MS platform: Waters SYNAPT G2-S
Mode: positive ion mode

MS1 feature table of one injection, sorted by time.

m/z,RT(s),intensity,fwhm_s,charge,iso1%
709.642,912,5.4e3,16,-,-
162.113,912,4.8e3,50,-,-
710.358,912,4.7e3,26,-,-
133.097,912,1.9e3,21,-,-
347.121,917,7.7e3,34,-,-
239.114,917,7.2e3,38,-,-
619.253,917,6.9e3,25,1,30
205.155,917,4.8e3,45,-,-
827.929,917,3.9e3,34,-,-
412.247,917,2.2e3,29,-,-
115.087,917,1.8e3,24,-,-
130.086,917,1.7e3,26,-,-
365.105,917,1.4e3,21,-,-
298.187,921,7.4e3,34,1,13
381.078,921,4.7e3,29,-,-
476.276,921,2.7e3,21,-,-
385.725,921,2.4e3,21,2,59
308.218,921,2.1e3,29,-,-
193.131,921,1.8e3,29,-,-
296.065,921,1.6e3,21,-,-
783.651,921,1.3e3,16,-,-
358.304,921,9.3e2,24,-,-
380.094,924,4.0e3,26,-,-
442.754,924,2.9e3,21,-,-
330.166,924,2.1e3,16,-,-
251.114,924,1.4e3,21,-,-
519.178,924,1.1e3,21,-,-
307.044,924,1.0e3,36,-,-
544.136,924,9.2e2,25,-,-
752.237,924,7.9e2,25,-,-
510.801,929,2.2e3,21,2,54
447.136,929,1.9e3,17,-,-
551.329,929,1.1e3,29,-,-
839.617,929,9.5e2,29,-,-
343.294,929,8.3e2,25,-,-
118.086,933,4.0e3,50,-,-
799.619,933,1.5e3,24,1,49
813.645,933,1.4e3,58,-,-
786.597,933,1.3e3,201,-,-
773.602,933,1.2e3,22,-,-
475.003,933,9.4e2,83,-,-
117.103,933,8.1e2,24,-,-
415.035,938,8.8e3,119,-,-
416.036,938,4.2e3,86,-,-
228.170,938,2.0e3,25,-,-
268.164,938,2.0e3,29,-,-
792.703,938,1.4e3,20,-,-
828.290,938,1.1e3,29,-,-
267.999,938,1.1e3,74,-,-
766.687,938,1.1e3,29,-,-
505.111,938,1.0e3,29,-,-
192.981,938,1.0e3,53,-,-
187.108,938,8.9e2,20,-,-
445.082,938,7.9e2,34,-,-
268.996,938,7.9e2,62,-,-
705.189,938,7.6e2,24,-,-
194.887,938,7.1e2,46,-,-
388.393,938,5.0e2,34,-,-
801.633,941,6.0e3,20,1,47
503.105,941,5.2e3,176,-,-
284.137,941,5.1e3,37,-,-
813.629,941,4.0e3,29,1,64
787.619,941,3.5e3,20,1,56
375.223,941,2.5e3,29,-,-
839.655,941,2.5e3,29,1,58
775.618,941,2.4e3,29,1,45
417.034,941,2.2e3,161,-,-
505.103,941,2.1e3,112,-,-
489.054,941,2.0e3,87,-,-
816.634,941,2.0e3,32,-,-
761.605,941,1.5e3,36,1,48
806.721,941,1.5e3,24,1,62
846.759,941,1.1e3,44,-,-
754.687,941,9.3e2,17,-,-
512.414,941,8.5e2,189,-,-
328.964,941,8.3e2,98,-,-
491.051,941,7.9e2,107,-,-
169.098,941,7.6e2,20,-,-
789.634,946,7.6e3,25,1,43
827.649,946,5.4e3,29,1,63
794.721,946,4.4e3,24,1,45
839.642,946,2.2e3,29,1,64
613.152,946,2.2e3,34,-,-
209.011,946,2.0e3,61,-,-
768.704,946,1.8e3,29,1,65
780.704,946,1.8e3,25,1,48
689.207,946,1.3e3,41,-,-
327.966,946,1.2e3,54,-,-
222.086,946,1.1e3,115,-,-
521.455,946,9.0e2,46,-,-
640.584,946,7.6e2,37,-,-
833.741,946,7.4e2,29,-,-
226.143,946,7.4e2,201,-,-
401.236,946,6.3e2,41,-,-
803.649,949,9.0e3,24,1,47
822.755,949,6.3e3,17,1,63
207.032,949,5.3e3,128,-,-
266.999,949,5.3e3,83,-,-
808.736,949,4.0e3,29,1,62
820.735,949,3.8e3,20,1,51
